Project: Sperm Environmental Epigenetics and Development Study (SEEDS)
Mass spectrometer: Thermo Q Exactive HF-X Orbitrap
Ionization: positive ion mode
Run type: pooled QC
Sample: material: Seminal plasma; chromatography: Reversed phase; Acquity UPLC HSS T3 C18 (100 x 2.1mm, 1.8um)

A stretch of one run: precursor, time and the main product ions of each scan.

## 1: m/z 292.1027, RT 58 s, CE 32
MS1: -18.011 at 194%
292.1056 (100)
121.0285 (65)
274.0930 (65)
167.0344 (59)
197.0443 (39)
232.0811 (38)
214.0707 (31)
103.0386 (30)
196.0612 (27)
172.0601 (26)
126.0547 (25)
129.1022 (25)
130.0501 (23)
60.0445 (22)

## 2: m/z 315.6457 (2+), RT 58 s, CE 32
129.1025 (100)
240.1344 (35)
84.0809 (12)
222.1244 (9)
223.1080 (8)
130.1057 (5)
84.0446 (4)
195.1125 (4)
139.0865 (4)
241.1376 (4)
214.1206 (3)
204.1346 (3)
187.1080 (2)
258.1452 (2)

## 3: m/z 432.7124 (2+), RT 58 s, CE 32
175.1193 (100)
432.7128 (95)
304.1636 (49)
116.0709 (31)
158.0916 (31)
415.1902 (25)
102.0545 (24)
70.0654 (23)
84.0443 (19)
112.0870 (15)
110.0713 (13)
147.0772 (13)
195.0771 (13)
115.0867 (13)

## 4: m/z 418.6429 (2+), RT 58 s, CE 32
286.0705 (100)
129.1026 (82)
268.0607 (65)
418.6431 (56)
234.1089 (46)
186.1237 (43)
110.0720 (30)
159.0779 (29)
147.0771 (28)
84.0809 (23)
88.0390 (16)
130.0511 (14)
302.0557 (13)
84.0446 (12)

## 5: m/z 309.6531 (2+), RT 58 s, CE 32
110.0716 (100)
136.0750 (93)
118.0861 (85)
309.6533 (83)
84.0807 (77)
88.0395 (63)
195.0880 (59)
72.0810 (50)
301.1404 (43)
274.0935 (38)
182.0825 (34)
84.0444 (33)
376.1592 (32)
165.0557 (31)

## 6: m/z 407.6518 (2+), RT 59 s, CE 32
204.1233 (100)
159.0766 (13)
85.0285 (13)
110.0715 (6)
145.0499 (6)
205.1260 (5)
88.0396 (4)
187.0715 (4)
253.0933 (3)
60.0811 (2)
141.0658 (2)
628.2318 (2)
144.1013 (2)
399.1579 (1)

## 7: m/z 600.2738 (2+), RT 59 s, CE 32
600.2771 (100)
110.0720 (24)
159.0766 (12)
591.7607 (9)
591.2703 (7)
536.2203 (6)
392.7064 (5)
84.0812 (5)
532.3190 (5)
187.0716 (5)
129.1023 (5)
253.0926 (4)
647.3478 (4)
536.7297 (4)

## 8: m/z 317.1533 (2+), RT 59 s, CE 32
136.0759 (100)
317.1545 (44)
195.0880 (21)
110.0715 (17)
470.2341 (14)
276.1546 (12)
129.1024 (11)
84.0810 (11)
167.0927 (10)
119.0489 (10)
102.0551 (9)
178.0608 (8)
137.0782 (7)
91.0546 (7)

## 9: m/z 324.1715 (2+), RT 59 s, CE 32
72.0809 (100)
129.1026 (48)
201.1237 (25)
419.2249 (25)
186.1238 (15)
548.2651 (14)
84.0809 (12)
221.1036 (12)
249.0981 (12)
234.1092 (11)
229.1192 (10)
110.0718 (8)
55.0548 (8)
102.0551 (7)

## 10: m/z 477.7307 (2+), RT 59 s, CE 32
110.0714 (100)
477.7311 (91)
387.1933 (19)
195.0868 (15)
396.2005 (11)
319.1401 (8)
373.1974 (8)
129.1021 (7)
469.2225 (7)
387.6930 (6)
468.7218 (5)
636.3201 (5)
167.0921 (5)
138.0667 (5)

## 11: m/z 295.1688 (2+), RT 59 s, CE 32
72.0809 (100)
129.1023 (50)
490.2618 (23)
143.1181 (21)
419.2232 (18)
186.1238 (16)
259.0373 (14)
171.1136 (11)
84.0812 (11)
55.0545 (10)
234.1081 (9)
344.1917 (9)
214.0166 (9)
257.1587 (7)

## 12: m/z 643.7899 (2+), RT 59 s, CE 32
643.7905 (100)
110.0715 (21)
159.0767 (11)
635.2822 (9)
436.2248 (7)
734.3746 (7)
129.1026 (7)
634.7843 (6)
619.3539 (6)
253.0924 (6)
591.2694 (6)
586.2811 (5)
871.4381 (4)
187.0726 (4)

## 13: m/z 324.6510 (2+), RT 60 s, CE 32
72.0810 (100)
129.1025 (47)
201.1236 (25)
419.2268 (23)
186.1239 (13)
548.2718 (13)
84.0807 (11)
234.1086 (10)
221.1025 (10)
229.1190 (10)
249.0992 (10)
102.0553 (9)
55.0548 (9)
110.0723 (7)

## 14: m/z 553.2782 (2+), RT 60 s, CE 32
129.1025 (100)
156.0773 (59)
110.0717 (54)
203.1031 (43)
159.0757 (41)
84.0806 (37)
270.1096 (35)
231.0972 (33)
147.0765 (31)
234.1088 (28)
267.1105 (27)
240.1378 (25)
84.0443 (25)
186.1237 (25)

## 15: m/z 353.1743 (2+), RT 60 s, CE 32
129.1022 (100)
74.0601 (97)
203.1028 (90)
475.2515 (67)
84.0445 (52)
231.0976 (40)
240.1349 (36)
140.0706 (33)
84.0808 (31)
147.0762 (26)
102.0555 (23)
185.0926 (21)
168.0654 (20)
130.0500 (20)

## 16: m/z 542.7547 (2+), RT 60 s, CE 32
534.2438 (100)
533.7502 (65)
542.7557 (62)
110.0714 (55)
129.1023 (55)
84.0445 (41)
520.2512 (37)
534.7423 (32)
84.0808 (32)
101.0710 (22)
218.1497 (17)
240.0903 (13)
241.0821 (13)
520.7470 (13)

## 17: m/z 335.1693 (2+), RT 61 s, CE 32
110.0714 (100)
335.1700 (75)
156.0771 (32)
84.0444 (26)
84.0809 (25)
72.0809 (19)
102.0552 (19)
129.1024 (19)
195.0867 (13)
330.1428 (12)
239.1506 (12)
159.0761 (11)
312.1685 (9)
309.7901 (9)

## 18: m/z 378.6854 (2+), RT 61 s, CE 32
203.1027 (100)
231.0976 (97)
140.0707 (30)
148.0605 (21)
74.0601 (21)
168.0655 (19)
84.0445 (17)
259.0924 (16)
185.0922 (15)
102.0550 (14)
101.0710 (10)
130.0501 (10)
232.1007 (9)
241.0818 (9)

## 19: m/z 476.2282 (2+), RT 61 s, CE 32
476.2292 (100)
175.1192 (10)
147.0766 (8)
102.0551 (6)
70.0653 (5)
129.0659 (5)
175.0716 (4)
467.2231 (4)
112.0870 (4)
331.2196 (3)
166.1133 (3)
157.0612 (3)
230.6346 (2)
84.0445 (2)

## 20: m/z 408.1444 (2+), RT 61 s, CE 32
159.0765 (100)
110.0715 (47)
204.1232 (25)
187.0714 (22)
205.1258 (22)
253.0934 (21)
88.0396 (20)
141.0658 (19)
629.2190 (15)
84.0446 (8)
368.1231 (8)
628.2361 (8)
99.0551 (8)
130.0501 (8)

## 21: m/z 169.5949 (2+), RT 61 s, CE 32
123.0556 (100)
125.0714 (41)
100.0759 (22)
97.0762 (19)
136.0757 (14)
99.0560 (11)
124.0392 (11)
175.1202 (11)
140.0762 (10)
84.0443 (10)
104.9628 (8)
152.0709 (8)
70.0654 (8)
124.0585 (8)

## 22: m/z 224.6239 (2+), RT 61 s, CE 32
227.0417 (100)
187.1081 (76)
234.1452 (55)
129.1025 (50)
84.0810 (40)
72.0810 (38)
147.1131 (29)
127.0869 (25)
130.0863 (23)
208.0333 (23)
88.0395 (19)
152.0709 (17)
207.0337 (16)
142.0863 (15)

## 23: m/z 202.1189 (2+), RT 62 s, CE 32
175.1193 (100)
84.0445 (87)
183.1131 (56)
274.1875 (47)
72.0809 (35)
140.0708 (25)
116.0708 (22)
158.0929 (10)
102.0555 (9)
156.0664 (9)
70.0655 (9)
60.0559 (8)
101.0706 (8)
74.0602 (8)

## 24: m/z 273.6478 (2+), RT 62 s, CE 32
129.1023 (100)
72.0808 (27)
373.1730 (13)
240.1339 (12)
239.1501 (12)
372.1879 (9)
157.0972 (9)
84.0808 (9)
130.1057 (5)
390.1978 (5)
222.1236 (3)
83.0603 (3)
121.0286 (3)
262.1391 (3)

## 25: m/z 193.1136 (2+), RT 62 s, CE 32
175.1192 (100)
84.0445 (93)
72.0809 (44)
274.1876 (40)
183.1131 (36)
116.0705 (14)
164.9823 (13)
70.0653 (12)
158.0929 (11)
101.0238 (11)
60.0558 (10)
147.0298 (10)
129.0183 (9)
178.9571 (7)

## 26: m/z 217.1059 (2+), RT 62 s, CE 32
84.0445 (100)
286.1517 (41)
188.9244 (29)
170.9145 (25)
175.1190 (24)
186.5397 (23)
304.1628 (18)
163.5376 (17)
198.9818 (16)
172.5427 (15)
199.0960 (14)
217.1038 (13)
100.0759 (11)
102.0551 (10)

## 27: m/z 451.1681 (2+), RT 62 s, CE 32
159.0772 (100)
110.0713 (61)
88.0393 (38)
187.0714 (29)
253.0931 (27)
106.0503 (23)
129.1028 (23)
84.0444 (20)
84.0807 (17)
87.0548 (15)
156.0768 (15)
141.0674 (14)
428.7398 (14)
715.2548 (12)

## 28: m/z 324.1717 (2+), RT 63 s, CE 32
112.0509 (100)
72.0810 (55)
129.1022 (36)
110.0717 (26)
84.0809 (20)
84.0451 (18)
201.1235 (14)
304.1634 (14)
419.2267 (13)
293.1359 (11)
315.6470 (11)
102.0559 (11)
87.0556 (11)
175.1203 (9)

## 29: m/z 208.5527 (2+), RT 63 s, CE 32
161.9611 (100)
144.9585 (96)
162.9688 (85)
84.0445 (44)
179.9718 (40)
125.0346 (40)
191.0451 (35)
190.9633 (22)
135.9455 (21)
116.9638 (15)
118.9430 (14)
167.0452 (14)
143.9495 (13)
286.1509 (12)

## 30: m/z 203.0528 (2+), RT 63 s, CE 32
140.0708 (100)
101.0711 (39)
168.0658 (27)
74.0602 (26)
129.1389 (25)
102.0551 (24)
84.0446 (17)
185.0927 (17)
203.0535 (15)
112.1122 (14)
158.0813 (13)
112.0759 (12)
56.0498 (9)
159.0766 (9)
